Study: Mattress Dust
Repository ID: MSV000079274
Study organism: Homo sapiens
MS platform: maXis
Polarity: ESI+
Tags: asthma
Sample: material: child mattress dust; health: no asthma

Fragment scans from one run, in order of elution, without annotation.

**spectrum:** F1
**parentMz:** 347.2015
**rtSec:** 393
Mz: 347.201, intensity: 49;
Mz: 148.087, intensity: 175;
Mz: 136.076, intensity: 73;
Mz: 124.076, intensity: 171;
Mz: 121.085, intensity: 110;
Mz: 120.082, intensity: 999;
Mz: 118.066, intensity: 66;
Mz: 105.058, intensity: 204;
Mz: 104.051, intensity: 49;
Mz: 103.054, intensity: 90;
Mz: 96.083, intensity: 41;
Mz: 91.055, intensity: 60
$$$$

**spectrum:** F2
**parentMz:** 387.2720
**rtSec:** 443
Mz: 387.270, intensity: 999;
Mz: 345.125, intensity: 51;
Mz: 269.261, intensity: 88;
Mz: 268.263, intensity: 373;
Mz: 254.248, intensity: 113;
Mz: 172.939, intensity: 66;
Mz: 154.932, intensity: 73;
Mz: 136.923, intensity: 86
$$$$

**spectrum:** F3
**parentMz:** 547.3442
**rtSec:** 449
Mz: 547.344, intensity: 999;
Mz: 546.360, intensity: 57
$$$$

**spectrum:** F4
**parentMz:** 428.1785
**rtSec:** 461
Mz: 405.165, intensity: 50;
Mz: 385.155, intensity: 63;
Mz: 367.143, intensity: 73;
Mz: 349.138, intensity: 76;
Mz: 305.201, intensity: 62;
Mz: 298.304, intensity: 54;
Mz: 297.295, intensity: 209;
Mz: 296.295, intensity: 999;
Mz: 287.190, intensity: 142;
Mz: 269.176, intensity: 56;
Mz: 261.175, intensity: 50;
Mz: 243.163, intensity: 53;
Mz: 225.154, intensity: 71
$$$$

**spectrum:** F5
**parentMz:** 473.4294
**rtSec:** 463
Mz: 473.427, intensity: 82;
Mz: 423.171, intensity: 63;
Mz: 405.161, intensity: 180;
Mz: 388.155, intensity: 49;
Mz: 387.158, intensity: 58;
Mz: 369.141, intensity: 93;
Mz: 351.126, intensity: 98;
Mz: 297.298, intensity: 344;
Mz: 296.295, intensity: 999;
Mz: 178.144, intensity: 118
$$$$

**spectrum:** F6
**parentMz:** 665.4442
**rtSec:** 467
Mz: 665.444, intensity: 999;
Mz: 357.145, intensity: 49
$$$$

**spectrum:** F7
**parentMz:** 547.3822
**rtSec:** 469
Mz: 547.382, intensity: 999
$$$$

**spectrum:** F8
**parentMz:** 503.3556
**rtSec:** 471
Mz: 503.356, intensity: 999
$$$$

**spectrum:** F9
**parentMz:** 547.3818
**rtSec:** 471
Mz: 547.382, intensity: 999
$$$$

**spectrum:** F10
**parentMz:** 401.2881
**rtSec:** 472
Mz: 401.288, intensity: 847;
Mz: 399.180, intensity: 60;
Mz: 297.299, intensity: 221;
Mz: 296.296, intensity: 999
$$$$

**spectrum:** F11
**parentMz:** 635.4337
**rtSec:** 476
Mz: 635.432, intensity: 999;
Mz: 632.707, intensity: 46;
Mz: 552.373, intensity: 40
$$$$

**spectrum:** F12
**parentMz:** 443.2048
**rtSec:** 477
Mz: 443.204, intensity: 999;
Mz: 419.173, intensity: 45;
Mz: 373.207, intensity: 36;
Mz: 363.250, intensity: 44;
Mz: 142.940, intensity: 228
$$$$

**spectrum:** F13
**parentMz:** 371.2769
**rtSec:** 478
Mz: 371.277, intensity: 562;
Mz: 298.301, intensity: 54;
Mz: 297.298, intensity: 260;
Mz: 296.295, intensity: 999
$$$$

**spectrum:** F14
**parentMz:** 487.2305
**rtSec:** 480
Mz: 487.230, intensity: 999;
Mz: 438.169, intensity: 33;
Mz: 437.191, intensity: 116;
Mz: 420.174, intensity: 45;
Mz: 419.175, intensity: 206;
Mz: 407.272, intensity: 46;
Mz: 402.160, intensity: 34;
Mz: 401.166, intensity: 74;
Mz: 384.154, intensity: 58;
Mz: 383.153, intensity: 98;
Mz: 367.281, intensity: 122;
Mz: 365.146, intensity: 96;
Mz: 142.940, intensity: 79
$$$$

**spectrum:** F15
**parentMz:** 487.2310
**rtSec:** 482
Mz: 487.232, intensity: 999;
Mz: 438.189, intensity: 62;
Mz: 437.192, intensity: 145;
Mz: 419.175, intensity: 157;
Mz: 407.273, intensity: 37;
Mz: 401.173, intensity: 100;
Mz: 384.156, intensity: 45;
Mz: 383.153, intensity: 116;
Mz: 367.280, intensity: 66;
Mz: 366.146, intensity: 56;
Mz: 365.145, intensity: 165;
Mz: 142.939, intensity: 143
$$$$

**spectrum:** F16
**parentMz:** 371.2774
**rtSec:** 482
Mz: 371.277, intensity: 652;
Mz: 298.302, intensity: 42;
Mz: 297.297, intensity: 281;
Mz: 296.295, intensity: 999
$$$$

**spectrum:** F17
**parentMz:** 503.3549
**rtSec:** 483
Mz: 503.354, intensity: 999;
Mz: 460.167, intensity: 39;
Mz: 424.142, intensity: 43;
Mz: 421.226, intensity: 33;
Mz: 407.337, intensity: 54;
Mz: 177.110, intensity: 32;
Mz: 133.088, intensity: 28
$$$$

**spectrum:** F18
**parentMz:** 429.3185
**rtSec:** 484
Mz: 429.318, intensity: 999;
Mz: 324.320, intensity: 38;
Mz: 323.311, intensity: 110;
Mz: 322.307, intensity: 66;
Mz: 296.294, intensity: 62
$$$$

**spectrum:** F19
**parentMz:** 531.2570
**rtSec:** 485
Mz: 531.255, intensity: 999;
Mz: 485.285, intensity: 32;
Mz: 451.291, intensity: 64;
Mz: 411.309, intensity: 94;
Mz: 331.177, intensity: 31;
Mz: 142.944, intensity: 37;
Mz: 133.086, intensity: 39
$$$$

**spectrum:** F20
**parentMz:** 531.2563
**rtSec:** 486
Mz: 531.257, intensity: 999;
Mz: 485.290, intensity: 40;
Mz: 451.298, intensity: 47;
Mz: 411.307, intensity: 128;
Mz: 142.937, intensity: 52
$$$$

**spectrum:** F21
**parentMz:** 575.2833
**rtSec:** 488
Mz: 575.282, intensity: 999;
Mz: 495.333, intensity: 37;
Mz: 455.334, intensity: 58
$$$$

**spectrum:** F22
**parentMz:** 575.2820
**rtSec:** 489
Mz: 575.281, intensity: 999;
Mz: 573.377, intensity: 29;
Mz: 456.338, intensity: 43;
Mz: 455.334, intensity: 81;
Mz: 133.087, intensity: 28
$$$$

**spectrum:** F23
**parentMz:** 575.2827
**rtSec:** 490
Mz: 575.282, intensity: 999;
Mz: 495.327, intensity: 27;
Mz: 456.352, intensity: 31;
Mz: 455.335, intensity: 88;
Mz: 265.105, intensity: 34;
Mz: 193.048, intensity: 40;
Mz: 149.025, intensity: 34
$$$$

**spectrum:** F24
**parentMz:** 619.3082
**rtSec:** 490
Mz: 619.310, intensity: 999;
Mz: 617.365, intensity: 37;
Mz: 500.361, intensity: 28;
Mz: 499.356, intensity: 50
$$$$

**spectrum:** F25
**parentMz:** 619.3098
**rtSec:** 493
Mz: 619.310, intensity: 999;
Mz: 617.368, intensity: 17;
Mz: 539.352, intensity: 11;
Mz: 500.366, intensity: 20;
Mz: 499.359, intensity: 65;
Mz: 287.154, intensity: 9;
Mz: 239.089, intensity: 11;
Mz: 133.085, intensity: 10
$$$$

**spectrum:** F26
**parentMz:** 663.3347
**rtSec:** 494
Mz: 663.336, intensity: 999;
Mz: 661.394, intensity: 17;
Mz: 562.395, intensity: 8;
Mz: 544.401, intensity: 23;
Mz: 543.387, intensity: 43
$$$$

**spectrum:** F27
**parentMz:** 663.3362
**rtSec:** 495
Mz: 663.336, intensity: 999;
Mz: 661.436, intensity: 9;
Mz: 661.382, intensity: 12;
Mz: 584.381, intensity: 7;
Mz: 583.379, intensity: 6;
Mz: 562.402, intensity: 7;
Mz: 561.385, intensity: 6;
Mz: 544.384, intensity: 10;
Mz: 543.385, intensity: 58
$$$$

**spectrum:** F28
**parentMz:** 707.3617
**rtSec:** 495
Mz: 707.362, intensity: 999;
Mz: 705.456, intensity: 14;
Mz: 607.418, intensity: 19;
Mz: 606.416, intensity: 16;
Mz: 588.427, intensity: 16;
Mz: 587.407, intensity: 42
$$$$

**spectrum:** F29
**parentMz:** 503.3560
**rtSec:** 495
Mz: 503.355, intensity: 999;
Mz: 433.195, intensity: 27
$$$$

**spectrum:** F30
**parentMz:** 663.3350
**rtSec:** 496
Mz: 663.336, intensity: 999;
Mz: 661.326, intensity: 12;
Mz: 563.406, intensity: 16;
Mz: 545.402, intensity: 12;
Mz: 544.385, intensity: 31;
Mz: 543.388, intensity: 63;
Mz: 239.090, intensity: 14
$$$$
